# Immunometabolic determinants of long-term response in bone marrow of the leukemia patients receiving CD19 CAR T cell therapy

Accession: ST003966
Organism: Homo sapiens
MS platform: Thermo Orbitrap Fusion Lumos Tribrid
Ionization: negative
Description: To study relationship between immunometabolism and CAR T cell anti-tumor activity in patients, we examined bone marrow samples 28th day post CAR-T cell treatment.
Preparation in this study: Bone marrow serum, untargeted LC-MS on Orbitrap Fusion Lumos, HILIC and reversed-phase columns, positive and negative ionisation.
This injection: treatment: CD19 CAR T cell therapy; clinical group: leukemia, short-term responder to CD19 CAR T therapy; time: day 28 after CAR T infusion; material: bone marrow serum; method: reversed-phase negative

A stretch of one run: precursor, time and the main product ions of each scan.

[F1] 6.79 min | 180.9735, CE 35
x=44.998 ab=100, x=49.004 ab=24, x=66.999 ab=2, x=68.995 ab=8, x=90.904 ab=4, x=92.919 ab=17, x=92.993 ab=37, x=112.985 ab=4, x=136.983 ab=17

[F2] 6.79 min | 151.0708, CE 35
x=44.998 ab=5, x=56.081 ab=4, x=62.044 ab=3, x=63.910 ab=3, x=86.051 ab=44, x=88.067 ab=100, x=103.098 ab=3, x=106.077 ab=71, x=107.050 ab=5, x=129.845 ab=3, x=151.070 ab=10

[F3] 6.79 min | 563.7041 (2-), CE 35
x=88.040 ab=12, x=96.008 ab=29, x=108.628 ab=8, x=113.035 ab=9, x=127.051 ab=9, x=128.035 ab=14, x=130.061 ab=36, x=149.596 ab=12, x=149.604 ab=29, x=149.614 ab=47, x=149.624 ab=46, x=149.634 ab=30, x=149.643 ab=13, x=149.660 ab=9, x=167.045 ab=8, x=178.296 ab=12, x=184.072 ab=11, x=227.077 ab=11, x=367.642 ab=15, x=374.470 ab=8, x=539.696 ab=12, x=545.693 ab=15, x=550.230 ab=9, x=554.204 ab=35, x=554.697 ab=90, x=555.197 ab=20, x=563.703 ab=100, x=607.250 ab=32

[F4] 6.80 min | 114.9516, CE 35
x=41.998 ab=15, x=44.998 ab=32, x=47.002 ab=25, x=51.966 ab=8, x=66.999 ab=12, x=67.049 ab=7, x=68.995 ab=57, x=97.931 ab=95, x=114.951 ab=100

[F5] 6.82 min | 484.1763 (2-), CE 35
x=96.009 ab=42, x=113.035 ab=12, x=127.051 ab=13, x=128.035 ab=22, x=130.062 ab=48, x=147.044 ab=6, x=164.071 ab=26, x=166.062 ab=8, x=167.045 ab=10, x=178.297 ab=64, x=181.061 ab=6, x=184.072 ab=17, x=193.025 ab=5, x=227.078 ab=5, x=303.614 ab=16, x=347.835 ab=5, x=361.127 ab=6, x=400.628 ab=7, x=409.635 ab=21, x=418.641 ab=9, x=466.165 ab=22, x=466.665 ab=9, x=475.170 ab=100, x=475.670 ab=35, x=476.171 ab=6, x=479.192 ab=28, x=484.175 ab=95, x=608.237 ab=5

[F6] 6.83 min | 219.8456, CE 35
x=52.005 ab=17, x=59.013 ab=100, x=74.990 ab=21, x=81.954 ab=18, x=86.983 ab=18, x=92.925 ab=18, x=129.867 ab=62, x=154.127 ab=18, x=197.840 ab=18, x=219.844 ab=37

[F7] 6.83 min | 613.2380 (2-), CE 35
x=88.040 ab=5, x=96.009 ab=17, x=115.087 ab=6, x=127.051 ab=4, x=128.035 ab=9, x=149.610 ab=7, x=149.620 ab=11, x=149.630 ab=9, x=149.639 ab=5, x=167.046 ab=7, x=184.073 ab=5, x=211.035 ab=5, x=212.103 ab=59, x=313.131 ab=4, x=331.140 ab=5, x=367.641 ab=4, x=425.156 ab=9, x=473.664 ab=7, x=482.669 ab=9, x=488.670 ab=13, x=497.674 ab=14, x=595.225 ab=15, x=595.726 ab=5, x=604.230 ab=100, x=604.731 ab=20, x=607.250 ab=19, x=613.235 ab=65, x=637.260 ab=7

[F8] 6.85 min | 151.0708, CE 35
x=41.995 ab=3, x=44.998 ab=5, x=65.948 ab=3, x=79.097 ab=3, x=86.051 ab=40, x=88.066 ab=100, x=103.979 ab=4, x=106.077 ab=68, x=122.925 ab=3, x=135.164 ab=3, x=151.070 ab=11

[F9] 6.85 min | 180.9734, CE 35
x=44.998 ab=100, x=49.004 ab=26, x=66.999 ab=4, x=68.995 ab=11, x=90.904 ab=4, x=92.919 ab=15, x=92.993 ab=40, x=94.994 ab=2, x=104.995 ab=3, x=112.985 ab=6, x=136.983 ab=18

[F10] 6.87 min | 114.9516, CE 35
x=41.998 ab=15, x=44.998 ab=32, x=47.002 ab=28, x=50.955 ab=9, x=66.999 ab=8, x=67.072 ab=9, x=68.995 ab=44, x=71.013 ab=12, x=89.028 ab=7, x=97.931 ab=100, x=114.951 ab=57

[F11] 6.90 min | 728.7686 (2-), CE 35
x=96.969 ab=4, x=127.051 ab=3, x=128.035 ab=4, x=149.602 ab=5, x=149.611 ab=10, x=149.621 ab=14, x=149.631 ab=10, x=149.640 ab=5, x=166.062 ab=5, x=178.298 ab=4, x=184.072 ab=15, x=185.056 ab=4, x=241.092 ab=4, x=398.167 ab=13, x=586.743 ab=4, x=617.735 ab=5, x=626.741 ab=4, x=627.245 ab=3, x=670.773 ab=9, x=671.276 ab=7, x=679.778 ab=20, x=680.279 ab=18, x=719.761 ab=13, x=720.263 ab=13, x=728.766 ab=100, x=747.366 ab=4, x=827.356 ab=13, x=828.357 ab=5

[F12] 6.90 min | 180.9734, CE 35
x=44.998 ab=100, x=49.004 ab=26, x=66.999 ab=3, x=68.995 ab=10, x=90.904 ab=3, x=92.919 ab=19, x=92.993 ab=37, x=112.985 ab=8, x=136.983 ab=16

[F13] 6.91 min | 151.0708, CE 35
x=44.998 ab=4, x=56.003 ab=3, x=59.931 ab=3, x=70.101 ab=4, x=86.051 ab=37, x=88.067 ab=100, x=106.077 ab=70, x=111.875 ab=4, x=151.070 ab=13

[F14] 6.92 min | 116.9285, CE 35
x=73.029 ab=6, x=99.925 ab=100, x=116.928 ab=57

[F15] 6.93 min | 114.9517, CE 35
x=41.998 ab=8, x=44.998 ab=21, x=47.002 ab=31, x=61.888 ab=7, x=68.995 ab=48, x=71.050 ab=8, x=93.976 ab=8, x=97.931 ab=100, x=114.951 ab=58

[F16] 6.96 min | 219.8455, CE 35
x=59.013 ab=100, x=91.022 ab=17, x=129.867 ab=43, x=135.043 ab=19, x=157.105 ab=21, x=219.845 ab=23

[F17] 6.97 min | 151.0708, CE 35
x=42.999 ab=4, x=44.998 ab=7, x=54.999 ab=4, x=75.051 ab=4, x=86.051 ab=41, x=88.066 ab=100, x=103.000 ab=4, x=106.077 ab=68, x=151.070 ab=15

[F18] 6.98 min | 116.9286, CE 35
x=73.029 ab=5, x=99.925 ab=100, x=116.928 ab=56

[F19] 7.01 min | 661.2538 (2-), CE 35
x=96.009 ab=2, x=104.035 ab=2, x=113.035 ab=1, x=127.051 ab=4, x=128.035 ab=3, x=137.072 ab=4, x=166.062 ab=3, x=167.046 ab=6, x=172.076 ab=1, x=178.299 ab=2, x=184.072 ab=8, x=194.093 ab=2, x=265.130 ab=19, x=276.102 ab=1, x=283.140 ab=27, x=284.144 ab=1, x=380.157 ab=1, x=397.183 ab=11, x=479.193 ab=2, x=504.224 ab=3, x=536.214 ab=6, x=566.224 ab=3, x=609.226 ab=3, x=643.240 ab=2, x=652.246 ab=19, x=652.746 ab=9, x=661.252 ab=100, x=810.293 ab=1

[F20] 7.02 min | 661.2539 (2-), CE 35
x=96.009 ab=7, x=104.035 ab=9, x=127.051 ab=17, x=128.035 ab=15, x=137.072 ab=13, x=166.062 ab=10, x=167.046 ab=21, x=184.072 ab=31, x=265.130 ab=67, x=266.133 ab=19, x=283.140 ab=100, x=284.143 ab=28, x=397.183 ab=36, x=398.186 ab=18, x=504.224 ab=8, x=505.227 ab=7, x=536.214 ab=16, x=537.217 ab=15, x=566.224 ab=8, x=567.227 ab=8, x=609.229 ab=12, x=610.229 ab=6, x=643.743 ab=9, x=652.748 ab=90, x=653.248 ab=42, x=653.748 ab=8, x=662.755 ab=28, x=908.312 ab=7

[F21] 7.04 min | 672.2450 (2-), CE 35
x=127.051 ab=2, x=137.072 ab=3, x=149.616 ab=1, x=166.062 ab=2, x=167.046 ab=3, x=184.072 ab=4, x=206.054 ab=2, x=250.044 ab=1, x=265.130 ab=17, x=283.140 ab=26, x=284.143 ab=2, x=335.097 ab=3, x=397.183 ab=11, x=450.124 ab=2, x=501.175 ab=2, x=512.209 ab=1, x=526.206 ab=1, x=558.196 ab=6, x=588.207 ab=4, x=609.226 ab=2, x=657.238 ab=2, x=663.238 ab=20, x=663.738 ab=10, x=672.243 ab=100, x=687.239 ab=2, x=802.264 ab=2, x=832.274 ab=2, x=929.291 ab=2

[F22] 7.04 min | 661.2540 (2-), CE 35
x=96.009 ab=5, x=104.035 ab=5, x=127.051 ab=11, x=128.035 ab=8, x=137.072 ab=8, x=166.062 ab=5, x=167.046 ab=12, x=178.295 ab=29, x=184.072 ab=22, x=265.130 ab=35, x=266.133 ab=16, x=283.140 ab=52, x=284.143 ab=24, x=285.145 ab=5, x=397.183 ab=21, x=398.186 ab=14, x=399.188 ab=5, x=505.227 ab=5, x=536.214 ab=9, x=537.217 ab=10, x=538.220 ab=6, x=567.228 ab=5, x=610.231 ab=4, x=644.245 ab=6, x=653.250 ab=59, x=653.749 ab=26, x=662.756 ab=100, x=663.258 ab=12

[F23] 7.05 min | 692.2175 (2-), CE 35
x=127.051 ab=7, x=137.071 ab=7, x=167.045 ab=7, x=178.297 ab=27, x=184.072 ab=7, x=265.129 ab=36, x=283.140 ab=58, x=284.143 ab=7, x=397.183 ab=23, x=423.088 ab=5, x=548.140 ab=5, x=566.225 ab=8, x=592.129 ab=10, x=609.226 ab=6, x=610.140 ab=10, x=635.135 ab=7, x=656.195 ab=5, x=664.706 ab=7, x=665.200 ab=42, x=665.701 ab=28, x=673.707 ab=13, x=674.204 ab=100, x=674.705 ab=66, x=682.710 ab=6, x=683.210 ab=37, x=683.712 ab=22, x=692.214 ab=10, x=721.172 ab=5

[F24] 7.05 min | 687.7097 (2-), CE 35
x=127.051 ab=3, x=137.072 ab=3, x=149.591 ab=2, x=149.600 ab=3, x=149.609 ab=8, x=149.619 ab=10, x=149.629 ab=8, x=149.639 ab=5, x=149.647 ab=2, x=167.045 ab=4, x=178.299 ab=3, x=184.072 ab=5, x=265.129 ab=19, x=283.140 ab=26, x=397.183 ab=8, x=434.077 ab=3, x=466.123 ab=3, x=504.224 ab=5, x=647.699 ab=2, x=648.203 ab=2, x=656.211 ab=2, x=656.707 ab=45, x=657.208 ab=21, x=665.715 ab=3, x=672.702 ab=2, x=678.701 ab=11, x=679.204 ab=9, x=687.707 ab=100

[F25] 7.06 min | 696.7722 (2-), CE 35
x=96.009 ab=2, x=127.051 ab=5, x=128.035 ab=3, x=137.072 ab=4, x=166.062 ab=2, x=167.046 ab=6, x=184.072 ab=7, x=194.093 ab=2, x=211.035 ab=2, x=265.130 ab=24, x=266.133 ab=2, x=283.140 ab=33, x=284.143 ab=3, x=313.130 ab=2, x=331.141 ab=4, x=397.183 ab=15, x=398.186 ab=2, x=496.219 ab=2, x=607.251 ab=16, x=608.253 ab=4, x=609.226 ab=5, x=637.261 ab=5, x=672.759 ab=2, x=678.760 ab=2, x=681.764 ab=2, x=687.765 ab=20, x=688.265 ab=16, x=696.770 ab=100

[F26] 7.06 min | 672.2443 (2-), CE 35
x=96.009 ab=7, x=127.051 ab=15, x=137.071 ab=14, x=166.062 ab=7, x=167.046 ab=13, x=178.292 ab=21, x=178.302 ab=16, x=184.072 ab=16, x=194.093 ab=9, x=247.033 ab=7, x=265.129 ab=74, x=266.132 ab=17, x=283.140 ab=100, x=284.143 ab=22, x=380.156 ab=8, x=397.183 ab=36, x=398.186 ab=15, x=501.176 ab=8, x=558.196 ab=17, x=559.200 ab=16, x=588.205 ab=10, x=589.210 ab=7, x=609.226 ab=9, x=663.739 ab=92, x=664.239 ab=36, x=664.732 ab=8, x=833.276 ab=8, x=900.285 ab=8

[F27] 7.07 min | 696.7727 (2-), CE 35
x=127.051 ab=15, x=128.035 ab=11, x=137.072 ab=12, x=166.062 ab=7, x=167.046 ab=16, x=184.072 ab=22, x=194.093 ab=6, x=265.130 ab=67, x=266.133 ab=18, x=283.140 ab=100, x=284.144 ab=30, x=313.130 ab=6, x=331.141 ab=12, x=397.184 ab=39, x=398.186 ab=17, x=607.252 ab=31, x=608.254 ab=32, x=609.227 ab=6, x=610.230 ab=6, x=637.262 ab=12, x=638.265 ab=12, x=673.261 ab=8, x=679.261 ab=10, x=682.267 ab=8, x=688.267 ab=83, x=688.767 ab=43, x=689.268 ab=15, x=698.274 ab=58

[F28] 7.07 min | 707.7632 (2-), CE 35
x=96.009 ab=2, x=127.051 ab=3, x=137.072 ab=5, x=167.046 ab=5, x=178.297 ab=4, x=184.072 ab=4, x=194.093 ab=2, x=265.130 ab=24, x=266.133 ab=2, x=283.140 ab=36, x=284.143 ab=3, x=297.085 ab=5, x=397.183 ab=16, x=398.186 ab=3, x=444.153 ab=4, x=572.211 ab=3, x=607.251 ab=3, x=609.226 ab=3, x=629.232 ab=12, x=630.234 ab=4, x=637.260 ab=2, x=659.243 ab=3, x=698.756 ab=19, x=699.256 ab=19, x=707.760 ab=100, x=873.302 ab=2, x=903.310 ab=2, x=1000.328 ab=2

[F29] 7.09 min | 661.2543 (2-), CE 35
x=96.009 ab=6, x=104.035 ab=6, x=127.051 ab=14, x=128.035 ab=11, x=137.072 ab=13, x=166.062 ab=9, x=167.046 ab=17, x=178.293 ab=9, x=184.072 ab=23, x=265.130 ab=62, x=266.133 ab=8, x=283.140 ab=100, x=284.143 ab=15, x=380.157 ab=9, x=397.183 ab=20, x=479.192 ab=6, x=504.225 ab=6, x=536.214 ab=15, x=537.217 ab=8, x=566.224 ab=9, x=567.227 ab=5, x=643.736 ab=9, x=644.237 ab=6, x=652.741 ab=64, x=653.242 ab=45, x=653.744 ab=9, x=793.268 ab=6, x=907.307 ab=5

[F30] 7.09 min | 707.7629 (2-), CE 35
x=96.009 ab=6, x=127.051 ab=12, x=137.072 ab=15, x=167.046 ab=11, x=184.072 ab=11, x=194.093 ab=6, x=265.130 ab=71, x=266.133 ab=19, x=283.140 ab=100, x=284.143 ab=28, x=297.085 ab=13, x=397.183 ab=34, x=398.186 ab=15, x=444.153 ab=8, x=572.211 ab=7, x=573.214 ab=6, x=607.250 ab=6, x=608.253 ab=7, x=629.232 ab=21, x=630.235 ab=25, x=660.246 ab=6, x=693.257 ab=9, x=699.257 ab=95, x=699.757 ab=50, x=700.256 ab=18, x=874.301 ab=6, x=904.314 ab=6, x=1001.330 ab=6

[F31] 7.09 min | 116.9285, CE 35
x=73.029 ab=7, x=99.925 ab=100, x=116.928 ab=60

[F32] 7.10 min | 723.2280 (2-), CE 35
x=96.009 ab=2, x=127.051 ab=3, x=128.035 ab=2, x=137.072 ab=3, x=167.046 ab=3, x=184.072 ab=5, x=265.130 ab=17, x=283.140 ab=29, x=284.144 ab=2, x=309.156 ab=2, x=337.060 ab=2, x=380.156 ab=3, x=397.183 ab=9, x=434.076 ab=3, x=478.209 ab=3, x=607.251 ab=2, x=643.700 ab=3, x=644.202 ab=5, x=644.702 ab=2, x=661.170 ab=4, x=692.225 ab=2, x=692.726 ab=2, x=701.231 ab=8, x=701.732 ab=7, x=708.724 ab=2, x=714.220 ab=9, x=714.723 ab=13, x=723.226 ab=100

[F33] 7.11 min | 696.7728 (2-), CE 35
x=127.051 ab=3, x=128.035 ab=2, x=137.071 ab=3, x=167.046 ab=4, x=178.295 ab=7, x=184.072 ab=4, x=265.130 ab=11, x=266.133 ab=6, x=283.140 ab=17, x=284.143 ab=8, x=285.145 ab=3, x=331.140 ab=2, x=397.183 ab=4, x=398.186 ab=4, x=399.189 ab=2, x=607.251 ab=4, x=608.254 ab=5, x=609.257 ab=5, x=689.269 ab=20, x=689.768 ab=7, x=698.274 ab=100, x=698.775 ab=27, x=699.276 ab=4

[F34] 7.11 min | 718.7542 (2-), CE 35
x=127.051 ab=5, x=137.072 ab=7, x=167.046 ab=4, x=184.072 ab=4, x=265.130 ab=40, x=266.133 ab=4, x=283.140 ab=58, x=284.144 ab=7, x=297.085 ab=3, x=397.183 ab=28, x=398.186 ab=4, x=494.199 ab=3, x=609.227 ab=3, x=629.233 ab=6, x=651.216 ab=4, x=663.168 ab=3, x=691.714 ab=12, x=692.215 ab=13, x=700.224 ab=5, x=700.719 ab=32, x=701.220 ab=27, x=708.750 ab=10, x=709.247 ab=8, x=709.727 ab=16, x=710.230 ab=15, x=718.752 ab=100, x=895.282 ab=4, x=1022.306 ab=4

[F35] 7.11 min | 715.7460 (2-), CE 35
x=113.035 ab=3, x=127.051 ab=4, x=137.072 ab=5, x=167.046 ab=4, x=178.301 ab=2, x=184.072 ab=4, x=265.130 ab=26, x=266.133 ab=3, x=283.140 ab=36, x=284.143 ab=4, x=397.183 ab=13, x=512.210 ab=2, x=607.250 ab=5, x=609.225 ab=3, x=645.199 ab=10, x=646.201 ab=3, x=696.770 ab=8, x=697.271 ab=23, x=697.772 ab=8, x=698.273 ab=5, x=700.737 ab=3, x=701.240 ab=3, x=706.740 ab=8, x=707.239 ab=9, x=715.744 ab=100, x=774.240 ab=3, x=889.267 ab=4, x=919.278 ab=3

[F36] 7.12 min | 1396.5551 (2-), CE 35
x=128.034 ab=4, x=178.296 ab=4, x=184.072 ab=5, x=265.129 ab=4, x=283.140 ab=5, x=331.140 ab=4, x=607.251 ab=7, x=608.253 ab=8, x=609.255 ab=4, x=637.261 ab=9, x=638.264 ab=11, x=639.266 ab=6, x=766.303 ab=3, x=767.306 ab=5, x=768.309 ab=4, x=864.311 ab=3, x=865.311 ab=5, x=866.309 ab=4, x=881.331 ab=4, x=882.333 ab=10, x=883.336 ab=10, x=962.341 ab=3, x=978.346 ab=5, x=979.349 ab=13, x=980.352 ab=20, x=997.368 ab=3, x=1378.542 ab=19, x=1396.552 ab=100

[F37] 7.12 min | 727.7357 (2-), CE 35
x=127.051 ab=10, x=137.072 ab=13, x=167.046 ab=7, x=184.072 ab=8, x=265.130 ab=69, x=266.133 ab=7, x=283.140 ab=100, x=284.143 ab=12, x=397.183 ab=48, x=398.186 ab=9, x=663.167 ab=10, x=681.179 ab=7, x=691.713 ab=38, x=692.214 ab=29, x=700.220 ab=14, x=700.718 ab=92, x=701.219 ab=88, x=709.229 ab=8, x=709.724 ab=66, x=710.224 ab=63, x=712.230 ab=8, x=718.729 ab=9, x=719.228 ab=8, x=727.735 ab=19, x=774.199 ab=8, x=792.209 ab=7, x=986.243 ab=9, x=1004.253 ab=8

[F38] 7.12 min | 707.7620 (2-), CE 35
x=96.009 ab=6, x=113.035 ab=6, x=127.051 ab=6, x=137.072 ab=10, x=167.046 ab=11, x=178.291 ab=11, x=178.301 ab=17, x=184.072 ab=12, x=265.130 ab=53, x=266.133 ab=17, x=283.140 ab=82, x=284.144 ab=29, x=285.146 ab=7, x=297.085 ab=9, x=397.183 ab=26, x=398.186 ab=16, x=444.153 ab=7, x=572.213 ab=5, x=629.234 ab=15, x=630.236 ab=16, x=631.236 ab=11, x=660.247 ab=6, x=693.756 ab=6, x=699.756 ab=57, x=700.256 ab=26, x=700.757 ab=6, x=709.262 ab=100, x=709.764 ab=27

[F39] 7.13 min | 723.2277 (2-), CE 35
x=113.035 ab=3, x=127.051 ab=6, x=137.071 ab=6, x=149.595 ab=3, x=149.604 ab=7, x=149.614 ab=12, x=149.624 ab=13, x=149.634 ab=8, x=149.642 ab=4, x=167.045 ab=5, x=178.294 ab=4, x=184.072 ab=5, x=265.129 ab=28, x=266.132 ab=7, x=283.140 ab=44, x=284.143 ab=11, x=397.182 ab=9, x=645.209 ab=3, x=657.712 ab=3, x=661.168 ab=3, x=702.233 ab=10, x=702.730 ab=4, x=715.221 ab=20, x=715.722 ab=21, x=716.221 ab=12, x=724.730 ab=100, x=725.230 ab=84, x=725.731 ab=4

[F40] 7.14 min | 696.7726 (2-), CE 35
x=96.009 ab=9, x=127.051 ab=13, x=128.035 ab=10, x=137.072 ab=12, x=166.062 ab=5, x=167.046 ab=15, x=178.293 ab=5, x=184.072 ab=16, x=265.130 ab=68, x=266.133 ab=11, x=283.140 ab=100, x=284.143 ab=17, x=331.140 ab=11, x=380.156 ab=10, x=397.183 ab=22, x=398.186 ab=5, x=496.219 ab=5, x=550.229 ab=5, x=607.251 ab=32, x=608.253 ab=16, x=637.261 ab=15, x=638.263 ab=8, x=679.253 ab=10, x=679.752 ab=8, x=688.259 ab=77, x=688.760 ab=53, x=689.260 ab=23, x=978.345 ab=7

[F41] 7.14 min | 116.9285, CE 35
x=73.029 ab=6, x=99.925 ab=100, x=116.928 ab=60

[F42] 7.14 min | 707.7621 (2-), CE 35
x=96.009 ab=10, x=127.051 ab=11, x=137.072 ab=14, x=167.046 ab=12, x=184.072 ab=6, x=265.130 ab=62, x=266.133 ab=8, x=283.140 ab=100, x=284.143 ab=15, x=297.085 ab=10, x=331.141 ab=5, x=380.157 ab=14, x=397.183 ab=16, x=398.167 ab=7, x=444.153 ab=9, x=572.212 ab=9, x=607.251 ab=8, x=629.233 ab=25, x=630.236 ab=11, x=637.261 ab=5, x=659.244 ab=7, x=690.244 ab=5, x=699.250 ab=76, x=699.751 ab=50, x=700.250 ab=26, x=886.289 ab=5, x=903.312 ab=5, x=1000.328 ab=6

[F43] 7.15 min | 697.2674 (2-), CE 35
x=96.009 ab=4, x=127.051 ab=5, x=128.035 ab=4, x=137.072 ab=5, x=167.046 ab=6, x=184.072 ab=6, x=211.035 ab=2, x=265.130 ab=28, x=266.133 ab=3, x=283.140 ab=43, x=284.143 ab=4, x=331.141 ab=5, x=380.156 ab=6, x=397.183 ab=8, x=496.219 ab=2, x=550.229 ab=3, x=607.251 ab=16, x=608.253 ab=5, x=637.261 ab=8, x=638.264 ab=2, x=679.252 ab=5, x=679.753 ab=4, x=687.765 ab=6, x=688.258 ab=33, x=688.759 ab=25, x=697.263 ab=100, x=766.302 ab=3, x=978.344 ab=4

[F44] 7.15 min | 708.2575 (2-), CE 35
x=96.009 ab=4, x=114.019 ab=2, x=127.051 ab=4, x=137.072 ab=5, x=167.046 ab=4, x=184.072 ab=3, x=265.130 ab=26, x=266.133 ab=3, x=283.140 ab=39, x=284.143 ab=4, x=297.085 ab=4, x=380.156 ab=6, x=397.183 ab=7, x=398.167 ab=3, x=444.153 ab=4, x=572.211 ab=4, x=607.251 ab=3, x=629.233 ab=12, x=630.234 ab=4, x=637.261 ab=2, x=659.243 ab=3, x=698.756 ab=5, x=699.249 ab=29, x=699.750 ab=23, x=708.254 ab=100, x=873.299 ab=2, x=903.311 ab=2, x=1000.327 ab=3

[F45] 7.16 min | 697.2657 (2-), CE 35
x=96.009 ab=11, x=127.051 ab=12, x=128.035 ab=9, x=137.072 ab=13, x=167.046 ab=14, x=178.298 ab=10, x=184.072 ab=11, x=265.130 ab=61, x=266.133 ab=14, x=283.140 ab=90, x=284.144 ab=27, x=331.141 ab=10, x=380.156 ab=12, x=381.160 ab=5, x=397.183 ab=8, x=398.187 ab=4, x=607.251 ab=21, x=608.254 ab=19, x=609.255 ab=5, x=637.262 ab=12, x=638.265 ab=13, x=679.753 ab=15, x=680.254 ab=6, x=688.759 ab=100, x=689.260 ab=43, x=689.762 ab=13, x=698.767 ab=38, x=979.348 ab=8

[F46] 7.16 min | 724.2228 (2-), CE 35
x=96.009 ab=3, x=127.051 ab=5, x=137.071 ab=6, x=149.602 ab=4, x=149.612 ab=8, x=149.622 ab=10, x=149.632 ab=7, x=149.641 ab=4, x=167.046 ab=3, x=184.072 ab=3, x=265.129 ab=28, x=266.133 ab=3, x=283.140 ab=42, x=284.143 ab=3, x=309.155 ab=4, x=380.156 ab=5, x=397.182 ab=7, x=532.643 ab=5, x=661.170 ab=8, x=662.173 ab=4, x=692.720 ab=5, x=693.219 ab=3, x=701.726 ab=11, x=702.227 ab=10, x=714.714 ab=27, x=715.215 ab=24, x=715.717 ab=20, x=724.221 ab=100

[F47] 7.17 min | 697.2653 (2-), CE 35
x=96.009 ab=10, x=127.051 ab=10, x=128.035 ab=9, x=137.072 ab=10, x=167.045 ab=15, x=178.292 ab=36, x=178.302 ab=18, x=184.072 ab=11, x=265.129 ab=61, x=266.133 ab=31, x=267.136 ab=7, x=283.140 ab=77, x=284.143 ab=33, x=285.146 ab=8, x=331.140 ab=11, x=380.155 ab=10, x=607.251 ab=20, x=608.253 ab=20, x=609.253 ab=11, x=638.265 ab=12, x=680.254 ab=13, x=689.260 ab=92, x=689.761 ab=31, x=690.265 ab=8, x=698.766 ab=100, x=699.268 ab=17, x=950.348 ab=6, x=1041.054 ab=8

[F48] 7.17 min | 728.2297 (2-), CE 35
x=96.009 ab=7, x=127.051 ab=8, x=137.071 ab=9, x=178.299 ab=35, x=265.130 ab=65, x=266.133 ab=7, x=283.140 ab=100, x=284.143 ab=11, x=380.156 ab=37, x=397.183 ab=12, x=663.168 ab=10, x=691.715 ab=10, x=692.209 ab=14, x=692.709 ab=10, x=700.718 ab=15, x=701.213 ab=37, x=701.712 ab=32, x=709.723 ab=15, x=710.219 ab=24, x=710.720 ab=27, x=719.221 ab=31, x=719.724 ab=25, x=728.230 ab=23, x=774.200 ab=7, x=987.252 ab=7, x=1004.259 ab=9, x=1022.259 ab=11, x=1023.265 ab=7

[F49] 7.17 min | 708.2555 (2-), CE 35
x=96.009 ab=14, x=114.019 ab=6, x=127.051 ab=11, x=137.072 ab=16, x=167.046 ab=14, x=178.290 ab=23, x=178.300 ab=42, x=184.072 ab=7, x=265.130 ab=71, x=266.133 ab=16, x=283.140 ab=100, x=284.143 ab=26, x=297.085 ab=7, x=380.156 ab=11, x=397.183 ab=11, x=420.150 ab=7, x=509.166 ab=6, x=572.213 ab=6, x=573.214 ab=6, x=629.233 ab=18, x=630.236 ab=21, x=690.745 ab=10, x=691.245 ab=7, x=699.750 ab=92, x=700.249 ab=54, x=700.750 ab=14, x=904.312 ab=8, x=1001.328 ab=6

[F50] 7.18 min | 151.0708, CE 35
x=59.994 ab=3, x=86.051 ab=33, x=88.066 ab=100, x=90.998 ab=3, x=106.077 ab=63, x=151.070 ab=10

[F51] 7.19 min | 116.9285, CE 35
x=73.029 ab=5, x=99.925 ab=100, x=116.928 ab=59
